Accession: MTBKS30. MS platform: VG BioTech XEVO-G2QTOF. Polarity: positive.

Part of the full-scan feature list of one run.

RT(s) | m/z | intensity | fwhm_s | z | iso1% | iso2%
58 | 381.081 | 8.4e2 | 3 | 1 | 13 | -
65 | 142.122 | 7.0e2 | 8 | - | - | -
66 | 111.079 | 1.2e2 | 2 | - | - | -
66 | 143.125 | 8.5e1 | 5 | - | - | -
69 | 111.082 | 1.7e2 | 2 | - | - | -
69 | 142.124 | 5.3e2 | 2 | - | - | -
71 | 111.082 | 9.0e1 | 1 | - | - | -
78 | 70.064 | 2.7e2 | 2 | - | - | -
93 | 142.122 | 3.2e2 | 4 | - | - | -
93 | 111.078 | 6.5e1 | 3 | - | - | -
94 | 143.128 | 5.3e1 | 2 | - | - | -
97 | 143.123 | 1.4e2 | 2 | - | - | -
101 | 93.068 | 6.1e1 | 3 | - | - | -
103 | 91.052 | 5.9e1 | 2 | - | - | -
104 | 111.080 | 3.7e2 | 3 | - | - | -
104 | 93.067 | 1.2e2 | 3 | - | - | -
105 | 142.122 | 2.3e3 | 4 | 1 | 10 | -
109 | 121.064 | 4.1e3 | 5 | 1 | 10 | -
109 | 93.069 | 5.8e2 | 5 | - | - | -
109 | 103.053 | 5.2e2 | 4 | - | - | -
109 | 91.055 | 2.8e2 | 5 | - | - | -
109 | 77.040 | 2.5e2 | 4 | - | - | -
111 | 122.064 | 1.9e2 | 1 | - | - | -
123 | 119.048 | 8.6e2 | 4 | - | - | -
123 | 151.074 | 2.7e3 | 4 | 1 | 8 | -
123 | 91.054 | 7.8e2 | 4 | - | - | -
123 | 95.048 | 1.2e2 | 5 | - | - | -
125 | 136.051 | 8.3e1 | 5 | - | - | -
133 | 145.025 | 8.8e1 | 3 | - | - | -
133 | 163.039 | 4.4e2 | 3 | - | - | -
133 | 135.044 | 8.5e1 | 3 | - | - | -
134 | 117.031 | 8.8e1 | 2 | - | - | -
134 | 89.107 | 6.5e1 | 2 | - | - | -
134 | 89.103 | 9.1e1 | 2 | - | - | -
134 | 89.037 | 2.2e1 | 4 | - | - | -
135 | 135.044 | 9.6e1 | 3 | - | - | -
138 | 197.079 | 3.3e2 | 5 | - | - | -
138 | 81.068 | 4.1e1 | 2 | - | - | -
139 | 109.065 | 1.6e2 | 5 | - | - | -
139 | 94.042 | 4.7e1 | 5 | - | - | -
139 | 165.054 | 4.5e2 | 5 | - | - | -
141 | 137.058 | 4.6e2 | 4 | - | - | -
141 | 91.054 | 1.0e2 | 5 | - | - | -
141 | 92.059 | 4.7e1 | 3 | - | - | -
141 | 77.038 | 4.6e1 | 5 | - | - | -
142 | 158.958 | 3.7e1 | 6 | - | - | -
143 | 79.056 | 7.4e1 | 5 | - | - | -
145 | 163.039 | 4.0e2 | 2 | - | - | -
150 | 145.061 | 3.0e2 | 1 | - | - | -
152 | 161.038 | 9.0e1 | 4 | - | - | -
152 | 132.048 | 9.8e1 | 3 | - | - | -
152 | 207.040 | 5.5e1 | 2 | - | - | -
152 | 206.044 | 6.1e2 | 4 | - | - | -
153 | 132.039 | 6.1e1 | 6 | - | - | -
153 | 160.039 | 1.1e3 | 4 | - | - | -
153 | 104.047 | 8.5e1 | 2 | - | - | -
154 | 188.034 | 4.0e2 | 4 | - | - | -
161 | 89.038 | 3.5e2 | 3 | - | - | -
162 | 117.033 | 5.5e2 | 3 | - | - | -
162 | 107.048 | 9.4e1 | 4 | - | - | -
162 | 163.038 | 1.8e3 | 5 | - | - | -
162 | 135.044 | 6.3e2 | 3 | - | - | -
163 | 145.028 | 8.5e2 | 5 | - | - | -
168 | 91.055 | 2.7e1 | 2 | - | - | -
170 | 105.069 | 5.7e2 | 3 | - | - | -
170 | 136.080 | 2.8e2 | 3 | - | - | -
170 | 103.054 | 1.8e2 | 3 | - | - | -
176 | 303.049 | 3.3e3 | 4 | 1 | 18 | 5
176 | 465.102 | 2.9e3 | 3 | 1 | 23 | 5
176 | 773.214 | 2.3e3 | 3 | 1 | 30 | -
176 | 627.157 | 9.9e2 | 3 | 1 | 26 | -
176 | 611.161 | 3.5e2 | 2 | - | - | -
176 | 775.237 | 1.3e2 | 4 | - | - | -
177 | 85.027 | 8.0e1 | 2 | - | - | -
177 | 147.063 | 7.8e1 | 3 | - | - | -
182 | 147.065 | 1.7e2 | 2 | - | - | -
182 | 596.164 | 1.4e2 | 2 | - | - | -
182 | 287.054 | 4.1e3 | 3 | - | - | -
182 | 449.107 | 3.9e3 | 3 | 1 | 26 | -
182 | 611.159 | 1.0e3 | 2 | - | - | -
182 | 85.028 | 1.8e2 | 2 | - | - | -
183 | 757.218 | 2.4e3 | 3 | 1 | 44 | 7
183 | 289.067 | 1.1e2 | 1 | - | - | -
183 | 596.187 | 2.6e1 | 4 | - | - | -
190 | 85.027 | 1.9e2 | 2 | - | - | -
190 | 759.207 | 1.5e2 | 4 | - | - | -
193 | 177.054 | 1.3e3 | 2 | - | - | -
193 | 145.028 | 1.1e3 | 2 | - | - | -
193 | 89.038 | 2.8e2 | 4 | - | - | -
200 | 438.200 | 9.6e1 | 2 | - | - | -
204 | 624.285 | 6.0e2 | 4 | - | - | -
205 | 139.075 | 7.3e1 | 5 | - | - | -
207 | 123.080 | 1.9e2 | 2 | - | - | -
208 | 149.095 | 3.0e2 | 5 | - | - | -
208 | 119.087 | 8.3e1 | 6 | - | - | -
208 | 147.117 | 7.6e1 | 3 | - | - | -
208 | 161.133 | 1.4e2 | 3 | - | - | -
209 | 95.085 | 4.5e2 | 5 | - | - | -
209 | 207.135 | 4.0e2 | 5 | - | - | -
209 | 189.127 | 2.0e2 | 3 | - | - | -
212 | 147.082 | 7.2e1 | 4 | - | - | -
215 | 235.181 | 1.2e3 | 3 | - | - | -
215 | 86.096 | 7.5e2 | 3 | - | - | -
234 | 71.049 | 2.1e2 | 4 | - | - | -
236 | 303.049 | 1.5e4 | 4 | 1 | 19 | -
236 | 611.160 | 2.3e3 | 4 | 1 | 31 | 3
236 | 465.102 | 2.3e3 | 4 | 1 | 20 | -
236 | 129.054 | 7.1e2 | 4 | - | - | -
236 | 85.028 | 2.5e2 | 4 | - | - | -
237 | 145.051 | 6.2e1 | 7 | - | - | -
237 | 97.026 | 4.6e1 | 6 | - | - | -
238 | 612.184 | 1.0e2 | 3 | - | - | -
247 | 287.054 | 3.2e3 | 3 | - | - | -
247 | 449.110 | 5.2e2 | 3 | - | - | -
247 | 129.051 | 4.9e1 | 4 | - | - | -
252 | 450.111 | 4.8e2 | 5 | - | - | -
252 | 85.030 | 2.0e2 | 7 | - | - | -
253 | 287.055 | 1.1e4 | 5 | 1 | 18 | -
254 | 147.065 | 1.0e2 | 9 | - | - | -
272 | 109.101 | 1.4e2 | 4 | - | - | -
275 | 365.218 | 1.4e2 | 3 | - | - | -
275 | 211.115 | 1.0e2 | 8 | - | - | -
276 | 151.073 | 1.7e2 | 5 | - | - | -
276 | 423.176 | 1.1e2 | 5 | - | - | -
276 | 163.115 | 5.1e1 | 3 | - | - | -
277 | 422.197 | 2.5e3 | 7 | - | - | -
277 | 171.079 | 1.7e3 | 9 | 1 | 15 | -
277 | 173.094 | 1.2e3 | 3 | 1 | 13 | -
277 | 263.143 | 9.1e2 | 5 | - | - | -
277 | 149.094 | 4.5e2 | 4 | - | - | -
277 | 123.078 | 4.1e2 | 3 | - | - | -
277 | 153.088 | 8.1e1 | 4 | - | - | -
277 | 247.118 | 6.2e1 | 5 | - | - | -
277 | 155.082 | 4.4e1 | 5 | - | - | -
277 | 137.096 | 4.1e1 | 8 | - | - | -
277 | 95.087 | 4.1e1 | 9 | - | - | -
278 | 590.278 | 1.2e4 | 4 | 1 | 35 | -
278 | 608.288 | 8.6e3 | 4 | - | - | -
278 | 265.157 | 2.3e3 | 5 | - | - | -
278 | 171.083 | 9.0e2 | 6 | - | - | -
278 | 610.288 | 8.7e2 | 4 | - | - | -
278 | 125.059 | 2.2e2 | 4 | - | - | -
278 | 170.091 | 1.9e2 | 6 | - | - | -
278 | 433.234 | 1.3e2 | 3 | - | - | -
278 | 264.141 | 6.0e1 | 6 | - | - | -
279 | 299.138 | 3.5e1 | 5 | - | - | -
284 | 191.142 | 1.5e3 | 3 | - | - | -
284 | 137.095 | 6.9e2 | 2 | 1 | 10 | -
285 | 133.101 | 1.1e3 | 3 | - | - | -
285 | 107.085 | 1.6e2 | 4 | - | - | -
287 | 209.152 | 3.8e2 | 4 | - | - | -
287 | 150.134 | 8.0e1 | 8 | - | - | -
292 | 133.101 | 2.6e2 | 4 | - | - | -
292 | 121.101 | 1.7e2 | 4 | - | - | -
292 | 149.133 | 1.0e2 | 4 | - | - | -
293 | 211.169 | 3.6e3 | 4 | 1 | 13 | -
293 | 193.158 | 1.9e3 | 4 | 1 | 16 | -
293 | 459.222 | 1.4e3 | 4 | - | - | -
293 | 135.117 | 1.3e3 | 4 | 1 | 16 | -
293 | 175.149 | 9.8e2 | 4 | - | - | -
293 | 119.085 | 6.9e2 | 4 | - | - | -
293 | 95.084 | 1.5e2 | 5 | - | - | -
294 | 137.097 | 2.3e2 | 3 | - | - | -
294 | 110.104 | 1.0e2 | 3 | - | - | -
299 | 169.086 | 1.2e3 | 3 | - | - | -
299 | 123.080 | 1.3e2 | 17 | - | - | -
300 | 606.274 | 2.1e3 | 3 | - | - | -
300 | 420.184 | 1.3e3 | 3 | - | - | -
300 | 122.026 | 6.8e2 | 3 | - | - | -
300 | 422.181 | 5.9e1 | 3 | - | - | -
315 | 422.199 | 3.2e3 | 3 | - | - | -
315 | 122.026 | 1.3e3 | 3 | - | - | -
315 | 169.084 | 9.9e2 | 4 | - | - | -
315 | 591.280 | 9.0e2 | 3 | - | - | -
315 | 283.169 | 7.5e2 | 3 | - | - | -
315 | 265.158 | 5.2e2 | 4 | - | - | -
315 | 173.093 | 2.6e2 | 3 | - | - | -
315 | 125.099 | 8.2e1 | 4 | - | - | -
321 | 123.080 | 2.8e2 | 8 | - | - | -
323 | 583.225 | 9.3e2 | 7 | - | - | -
323 | 1121.489 | 4.8e2 | 5 | - | - | -
323 | 1122.513 | 4.0e2 | 3 | - | - | -
324 | 1201.453 | 2.7e3 | 5 | 1 | 55 | -
324 | 169.085 | 2.1e3 | 11 | - | - | -
324 | 485.254 | 1.1e3 | 8 | - | - | -
324 | 565.215 | 1.0e2 | 10 | - | - | -
325 | 449.234 | 2.8e2 | 10 | - | - | -
325 | 170.085 | 2.0e2 | 8 | - | - | -
325 | 468.244 | 1.2e2 | 7 | - | - | -
325 | 1183.428 | 1.2e2 | 3 | - | - | -
325 | 565.202 | 1.1e2 | 6 | - | - | -
326 | 503.264 | 1.4e3 | 6 | 1 | 33 | -
326 | 486.249 | 3.3e2 | 5 | - | - | -
326 | 431.225 | 2.2e2 | 10 | - | - | -
326 | 1086.454 | 9.7e1 | 5 | - | - | -
328 | 397.127 | 1.4e2 | 5 | - | - | -
329 | 123.078 | 2.0e2 | 6 | - | - | -
329 | 299.162 | 1.6e2 | 9 | - | - | -
330 | 125.062 | 7.4e1 | 7 | - | - | -
330 | 279.139 | 3.5e1 | 8 | - | - | -
